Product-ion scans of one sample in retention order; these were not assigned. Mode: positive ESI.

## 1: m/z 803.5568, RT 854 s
786.4837:57 785.7209:20 730.5242:10 729.8691:4 221.1027:16 220.1324:66 219.1177:100 203.1826:8

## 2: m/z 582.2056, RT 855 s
533.1548:100 532.5547:11 371.0837:8 311.1059:6 237.0509:41

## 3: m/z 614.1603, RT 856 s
597.1757:100 596.5681:32 373.2082:9 357.1299:11 300.1580:5 299.1053:18 298.1772:8 297.1443:10 283.0325:9 281.1433:10

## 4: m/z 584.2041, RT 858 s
313.0960:6 311.0979:5 239.0757:46 238.0797:35 237.0790:100

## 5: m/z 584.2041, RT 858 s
535.1198:100 534.1526:37 373.0688:5 239.0701:13 238.0803:11 237.0941:23

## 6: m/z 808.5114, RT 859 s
808.5139:100 590.3470:9 589.3442:23 588.3409:8 372.1794:4 371.1768:23 370.1738:28 241.1567:6 219.1745:7 152.0068:12

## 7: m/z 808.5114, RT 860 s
590.3953:23 589.4463:100 588.5212:45 372.1674:5 371.1962:32 370.2321:44 242.2025:4 241.2006:8

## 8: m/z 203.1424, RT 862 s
185.1010:23 169.9909:10 162.0998:19 161.1667:49 157.2043:19 147.1225:17 145.1080:14 143.0836:100 121.0532:50 116.1258:16

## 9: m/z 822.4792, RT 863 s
805.6686:7 804.5717:5 794.5981:8 766.5081:16 764.4298:8 763.5471:20 762.5268:12 737.3967:8 604.3220:100 386.1355:16

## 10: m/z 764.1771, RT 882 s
650.7393:37 592.5362:38 536.9647:56 414.2870:31 255.1532:29 225.9251:30 184.0733:100 166.1753:31 100.0056:28 97.8991:28

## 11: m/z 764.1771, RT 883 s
747.0358:100 745.8947:4 729.0374:18 656.9661:17

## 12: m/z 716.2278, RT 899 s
429.0878:16 359.0282:24 355.0697:100 341.0172:58 299.0612:14 285.0094:19 281.0508:30 266.9986:17 237.0791:65 223.0634:13

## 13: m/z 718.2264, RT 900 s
359.0282:25 357.0669:97 356.0702:47 355.0692:93 343.0150:50 342.0176:31 341.0170:54 281.0507:41 238.0789:27 237.0790:100

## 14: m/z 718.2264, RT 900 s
683.1569:65 669.1652:100 668.5082:23 652.9943:18 447.0784:39 445.1145:17 431.0646:75 430.0915:29 429.0713:36 373.0719:17

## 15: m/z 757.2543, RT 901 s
739.3599:95 721.3716:45 715.6982:37 699.6198:76 698.5984:100 697.6256:98 672.1552:49 671.4770:38 640.9244:39 616.0432:47

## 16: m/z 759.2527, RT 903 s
722.8828:26 701.8470:34 700.5443:100 698.7690:52 674.4512:25 521.2855:29 520.3050:50 503.0786:37 281.1224:33 184.1190:64

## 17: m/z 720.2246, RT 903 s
359.0626:42 358.0672:46 357.0674:100 356.0695:33 355.0696:33 343.0148:64 283.0487:36 239.0757:43 237.0794:57 184.0731:76

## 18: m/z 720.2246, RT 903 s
685.1625:60 671.1254:100 670.4962:27 449.0681:20 447.0860:23 433.1135:43 432.0759:30 431.0629:50 373.0459:15 356.8185:18

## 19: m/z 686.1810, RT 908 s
669.4611:77 668.6375:100 667.7220:29 650.8405:28 627.6446:29 626.6523:26 601.5640:21 600.6640:18 431.0211:26 429.1471:17

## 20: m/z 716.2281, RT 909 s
429.0873:16 359.0283:24 355.0696:100 341.0172:63 299.0613:13 285.0089:19 281.0508:31 266.9984:16 237.0791:66 223.0636:14

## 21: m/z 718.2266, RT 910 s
357.0670:50 356.0691:20 355.0700:46 343.0158:24 341.0181:22 281.0500:14 266.9984:14 239.0757:14 237.0789:39 184.0732:100

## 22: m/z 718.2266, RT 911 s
683.1429:50 669.1221:100 668.2140:19 447.0824:31 431.0197:59 430.0461:21 429.0174:34 373.0363:16 354.9812:13 184.0612:15

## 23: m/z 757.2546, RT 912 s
739.6348:66 738.6021:26 727.1277:37 701.4388:32 700.5020:38 699.3745:65 698.5463:90 697.4886:100 671.6456:55 645.5425:24

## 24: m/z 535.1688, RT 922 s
526.9653:27 518.1912:42 517.2762:100 516.3691:30 477.2037:9 475.5076:7 472.1536:5 452.9254:13 449.9830:6 415.0441:6

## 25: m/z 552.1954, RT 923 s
535.5370:45 534.8716:100 533.6204:39 503.0706:55 496.2527:41 495.2422:32 493.9936:17 491.7059:12 470.2120:56 466.8144:14

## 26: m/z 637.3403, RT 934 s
581.2664:5 431.1730:100 385.1900:5 375.0897:40 367.2122:12 353.1849:6 337.2085:4 311.1505:4

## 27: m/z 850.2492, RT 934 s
666.5131:13 359.0285:11 355.0697:100 341.0173:51 299.0620:14 285.0120:16 281.0513:31 266.9992:26 223.0629:14 184.0735:20

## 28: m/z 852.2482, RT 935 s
817.1922:100 816.0974:19 579.1496:9 505.0704:13 447.1049:10 445.1008:8 371.0784:10 357.0784:24 356.0724:17 355.0497:29

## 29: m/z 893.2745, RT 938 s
861.2087:11 856.6773:10 837.7621:19 834.5214:11 833.7748:16 807.9967:19 770.4859:10 655.3520:13 607.5275:100 599.3701:10

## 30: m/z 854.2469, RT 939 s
819.2473:100 818.4366:20 505.2719:8 447.0884:12 373.1846:11 359.0825:12 358.0950:10 357.1190:33 356.1309:13 355.0708:13

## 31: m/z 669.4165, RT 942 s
652.3182:15 651.4705:41 647.3665:7 640.4822:8 634.3777:16 611.4112:100 609.5624:9 521.3853:11 476.5063:6 283.3103:8

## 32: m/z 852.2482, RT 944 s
817.0199:100 579.1801:8 505.1152:9 447.0216:13 445.0435:8 371.0635:9 357.0262:19 356.0533:14 355.0556:23 281.0356:8

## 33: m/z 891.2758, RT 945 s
873.6060:18 872.4760:26 832.4981:21 831.4706:100 801.5478:23 771.4722:36 770.5402:44 752.2991:15 698.6267:30 697.5695:55

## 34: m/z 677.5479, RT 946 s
186.0776:11 185.0769:25 184.0734:100

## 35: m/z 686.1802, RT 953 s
429.0882:16 355.0699:100 341.0175:16 299.0616:22 285.0095:14 281.0510:55 266.9990:14 225.0430:12 223.0636:50 207.0323:8

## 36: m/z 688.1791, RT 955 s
431.0870:20 357.0676:100 356.0707:51 355.0701:89 299.0613:26 283.0484:40 282.0514:27 281.0511:69 225.0572:25 223.0637:77

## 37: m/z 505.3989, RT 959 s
497.4724:32 496.8478:100 488.8889:36 487.5077:25 486.7111:23 447.2644:23 445.2113:25 422.9307:11 420.9026:14 419.9373:10

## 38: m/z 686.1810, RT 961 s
429.0886:17 355.0700:100 341.0176:15 299.0617:28 285.0096:13 281.0511:66 266.9988:13 225.0430:13 223.0636:57 207.0323:10

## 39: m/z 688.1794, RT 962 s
357.0675:100 356.0702:44 355.0700:91 299.0607:24 283.0485:45 282.0516:26 281.0510:74 225.0581:32 223.0636:76 184.0733:41

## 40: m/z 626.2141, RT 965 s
429.0931:7 359.0288:8 355.0699:100 341.0180:29 299.0618:19 285.0099:15 281.0511:33 266.9992:14 237.0791:16 223.0637:32

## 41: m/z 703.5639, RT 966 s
685.5544:5 684.5454:13 184.9280:21 184.0949:100

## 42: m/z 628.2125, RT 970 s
521.1576:11 447.1511:50 446.1429:9 445.0554:10 373.0566:100 372.1020:32 371.0467:48 357.0971:14 355.1001:11 237.1263:9

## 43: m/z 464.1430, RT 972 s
431.0872:25 361.0259:41 360.0290:7 343.0154:100 342.0175:15 341.0182:18 151.0419:6 149.0449:13 147.0654:9

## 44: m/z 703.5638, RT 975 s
684.5251:10 185.0442:19 184.0486:100

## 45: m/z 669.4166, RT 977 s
611.3528:100 544.5745:5

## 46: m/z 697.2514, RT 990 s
638.4524:40 608.9902:9 514.4590:100 443.2334:16 311.2958:10 309.2786:17 262.2524:26 250.2537:8 149.0451:9 146.9813:10

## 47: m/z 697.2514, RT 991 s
680.5366:9 679.6208:22 678.6112:7 638.4789:100 637.2281:6 609.0179:23 598.5566:6 534.7480:14 516.5827:17 475.1121:6

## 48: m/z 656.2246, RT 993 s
607.2463:100 606.6151:11 237.0955:17

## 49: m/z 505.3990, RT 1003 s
496.8755:100 489.1250:10 488.3494:28 487.4645:57 445.4393:12 433.4052:14 417.0591:13 384.3018:11 283.0159:11 281.1433:10

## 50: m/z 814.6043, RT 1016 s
814.5931:9 755.4592:10 631.4688:100 609.4871:18 184.0732:22 146.9816:39

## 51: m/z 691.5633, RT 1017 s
186.0776:11 185.0768:27 184.0734:100 124.9998:4

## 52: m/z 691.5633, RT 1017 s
672.5128:12 184.9956:20 184.0372:100

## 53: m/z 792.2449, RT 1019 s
757.1929:29 743.1048:79 505.0813:45 504.1054:18 503.0447:18 447.1302:11 431.1435:20 429.0355:12 280.9908:11 184.0443:100

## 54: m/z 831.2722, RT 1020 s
772.6166:21 771.5175:92 770.4805:10 711.6042:73 647.5071:16 506.4852:27 489.5441:7 488.4976:32 250.2166:21 184.0115:100

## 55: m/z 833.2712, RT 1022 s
815.6675:41 811.5684:28 773.6150:56 747.7726:30 713.6068:100 712.6944:61 710.4004:33 649.8239:29 552.2994:24 184.1535:74

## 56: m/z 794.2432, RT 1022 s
759.2092:22 745.3041:42 744.6573:20 735.5341:28 507.1428:12 506.1374:15 505.1253:21 431.1653:12 185.1351:14 184.0393:100

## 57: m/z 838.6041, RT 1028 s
719.4535:6 655.4152:7 620.4793:5 524.3120:19 502.3298:4 478.3301:13 275.9703:4 184.0732:100 146.9817:8 104.1071:5

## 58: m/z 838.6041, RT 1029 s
803.6211:12 802.5750:20 780.6037:100 779.4720:23 778.5307:12 655.4901:8 653.5908:11 524.3629:10 478.3733:5

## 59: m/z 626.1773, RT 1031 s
489.0536:6 418.9936:15 416.9793:10 400.9843:100 281.0518:7 237.0791:51 221.0842:13 163.0602:17 149.0445:21 147.0653:8

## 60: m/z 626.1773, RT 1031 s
609.6794:5 609.0696:90 593.0923:100 237.0385:12

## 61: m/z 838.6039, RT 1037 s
820.6816:6 803.5971:6 802.5877:16 780.5660:54 779.4739:19 778.5328:100 775.5905:10 753.5841:5 653.5471:37 524.3293:8

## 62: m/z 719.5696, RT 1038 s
701.6002:18 595.4816:16 184.0377:100

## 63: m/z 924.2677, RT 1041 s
745.4774:35 621.4847:87 599.5034:23 359.0282:28 355.0697:100 341.0175:62 285.0093:31 281.0508:40 266.9989:32 146.9818:50

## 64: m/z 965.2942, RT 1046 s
947.8600:44 946.6009:16 912.6649:21 905.6222:20 880.6796:100 828.5930:16 805.5867:30 804.6421:32 782.6621:23 778.6564:20

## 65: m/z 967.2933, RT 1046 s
948.8944:20 881.6724:22 812.5730:17 805.6974:97 804.7086:100 790.5782:18 779.6667:43 778.5044:20 745.5040:12 502.4404:11

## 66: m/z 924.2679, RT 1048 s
621.4861:38 359.0273:26 355.0695:100 341.0174:53 299.0609:18 285.0091:31 281.0508:42 266.9988:33 223.0632:15 146.9817:28

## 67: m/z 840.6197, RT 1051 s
657.4863:34 597.4800:6 528.3459:4 502.3306:20 184.0731:100 146.9813:20

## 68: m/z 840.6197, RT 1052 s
822.6411:7 805.5245:13 804.5775:17 782.6303:28 781.5010:100 780.6694:28 778.4993:6 755.5655:18 657.4393:27 502.2755:14

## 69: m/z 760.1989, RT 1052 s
355.0701:94 341.0178:30 299.0618:24 285.0096:20 281.0511:59 266.9991:20 223.0638:42 186.0777:25 185.0770:30 184.0734:100

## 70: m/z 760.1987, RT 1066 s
429.0886:11 355.0702:100 341.0179:20 299.0619:23 285.0096:19 281.0512:57 266.9992:19 225.0431:13 223.0638:43 184.0735:12

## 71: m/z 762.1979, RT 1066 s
357.0672:62 356.0699:72 355.0696:100 299.0605:37 285.0096:32 283.0476:25 282.0511:32 281.0508:77 223.0633:62 184.0734:61

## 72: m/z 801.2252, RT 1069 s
783.6282:8 782.6190:10 742.5624:100 741.5521:80 740.7393:12 618.5718:7 617.5659:7 503.3901:6 444.3390:8 184.0331:89

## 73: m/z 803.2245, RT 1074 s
744.4633:20 743.4534:23 620.4698:36 619.4676:75 597.4888:13 192.0031:40 185.0759:9 184.0732:100 146.9816:31 120.9655:8

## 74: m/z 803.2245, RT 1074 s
744.4738:48 743.4778:100 732.6160:4 731.6211:10 728.5310:6 620.5677:6 619.4705:14 183.9952:11

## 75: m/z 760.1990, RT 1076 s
429.0882:12 355.0698:100 341.0175:17 299.0616:24 285.0094:19 281.0509:57 266.9987:20 225.0427:14 223.0635:45 184.0732:39

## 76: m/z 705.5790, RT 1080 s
686.5687:13 185.0024:18 184.0471:100

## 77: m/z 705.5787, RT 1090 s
686.5666:15 185.0191:20 184.0742:100

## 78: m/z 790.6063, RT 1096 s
184.0732:100

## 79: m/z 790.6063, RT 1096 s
732.5555:50 649.6743:5 610.5447:8 524.3435:7 184.0239:100

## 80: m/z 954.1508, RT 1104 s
742.9739:36 728.9227:100 654.9042:47 594.9370:47 534.9700:37 460.9512:35 400.9843:33 221.0843:31 149.0448:55 147.0656:30

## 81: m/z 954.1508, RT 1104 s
936.9907:15 921.0934:21 919.0733:54 905.0489:100 846.9749:13 831.0157:38 817.0109:16

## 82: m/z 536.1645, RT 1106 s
415.0369:43 344.9766:10 341.0179:16 326.9661:15 299.0618:43 281.0511:100 223.0637:9 221.0845:13 149.0449:34 147.0657:21

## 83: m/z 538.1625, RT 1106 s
417.0348:76 343.0151:20 328.9632:19 301.0589:43 299.0615:35 283.0483:100 282.0515:44 281.0511:88 149.0448:56 147.0656:34

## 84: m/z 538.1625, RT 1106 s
521.0917:100 520.2108:57 505.0890:45 504.1322:18 283.0414:12 282.0536:10 281.0511:13

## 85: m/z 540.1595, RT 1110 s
419.0317:64 301.0587:35 285.0455:34 284.0483:31 283.0481:100 282.0510:24 281.0510:27 151.0410:26 149.0447:43 147.0657:22

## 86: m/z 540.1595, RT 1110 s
523.1414:100 522.1512:37 507.1364:40 506.0715:13 284.0811:5 283.0588:11 282.0786:4

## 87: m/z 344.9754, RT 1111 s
328.9699:30 328.1099:100 326.8049:99 304.1548:19 261.0002:15

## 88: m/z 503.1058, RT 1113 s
415.0369:47 359.0285:11 344.9766:26 341.0178:25 326.9659:36 299.0618:41 281.0511:100 221.0844:25 149.0448:76 147.0657:46

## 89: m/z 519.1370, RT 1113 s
415.0360:20 359.0282:8 344.9767:14 341.0169:13 326.9657:25 299.0616:47 281.0509:100 221.0840:13 149.0447:44 147.0654:27

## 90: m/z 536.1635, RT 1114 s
415.0366:43 344.9764:10 341.0175:16 326.9658:14 299.0616:41 281.0510:100 223.0635:9 221.0843:13 149.0447:33 147.0656:20

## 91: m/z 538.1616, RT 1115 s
417.0347:71 343.0150:18 301.0590:42 300.0621:19 299.0614:39 283.0482:100 282.0513:48 281.0510:94 149.0447:57 147.0655:34

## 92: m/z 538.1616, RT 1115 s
521.0469:100 505.0779:38 283.0297:10 282.0366:4 281.0487:8

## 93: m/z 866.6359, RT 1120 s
831.1525:23 817.0317:100 579.1055:11 505.0741:13 503.0428:8 447.0279:9 429.0695:9 357.0076:28 355.9948:19 354.9924:35

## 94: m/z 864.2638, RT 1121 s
359.0279:16 355.0694:100 341.0172:48 299.0614:18 285.0091:27 281.0506:43 266.9988:23 237.0789:69 223.0635:14 149.0447:14

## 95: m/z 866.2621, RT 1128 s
831.2203:24 817.1837:100 579.1827:11 505.1928:16 503.1570:15 445.1714:11 431.1237:11 357.0341:38 356.0655:17 355.1060:50

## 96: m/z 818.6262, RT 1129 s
780.6406:29 760.6343:40 759.5479:11 635.6234:5 184.0553:100

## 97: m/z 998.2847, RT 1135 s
359.0283:31 355.0696:100 341.0173:70 299.0614:20 285.0093:35 281.0509:52 266.9986:38 225.0431:14 223.0636:12 149.0446:18

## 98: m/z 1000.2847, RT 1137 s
964.9885:100 505.0654:30 504.0797:16 503.0444:21 431.0681:22 430.0211:19 429.0263:30 356.0537:13 355.0085:20 281.0118:14

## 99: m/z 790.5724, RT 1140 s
649.5601:18 550.3262:14 184.0419:100

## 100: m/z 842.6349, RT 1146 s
783.4933:12 659.5001:100 637.5190:21 513.2399:5 184.0733:51 146.9817:43

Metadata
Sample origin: Homo sapiens
Study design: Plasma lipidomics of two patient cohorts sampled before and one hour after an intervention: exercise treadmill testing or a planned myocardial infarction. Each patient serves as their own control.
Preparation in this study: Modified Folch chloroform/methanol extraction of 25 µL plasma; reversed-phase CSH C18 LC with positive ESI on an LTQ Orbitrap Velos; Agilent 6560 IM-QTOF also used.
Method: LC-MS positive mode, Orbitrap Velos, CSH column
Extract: modified Folch chloroform/methanol
Material: plasma
Dataset: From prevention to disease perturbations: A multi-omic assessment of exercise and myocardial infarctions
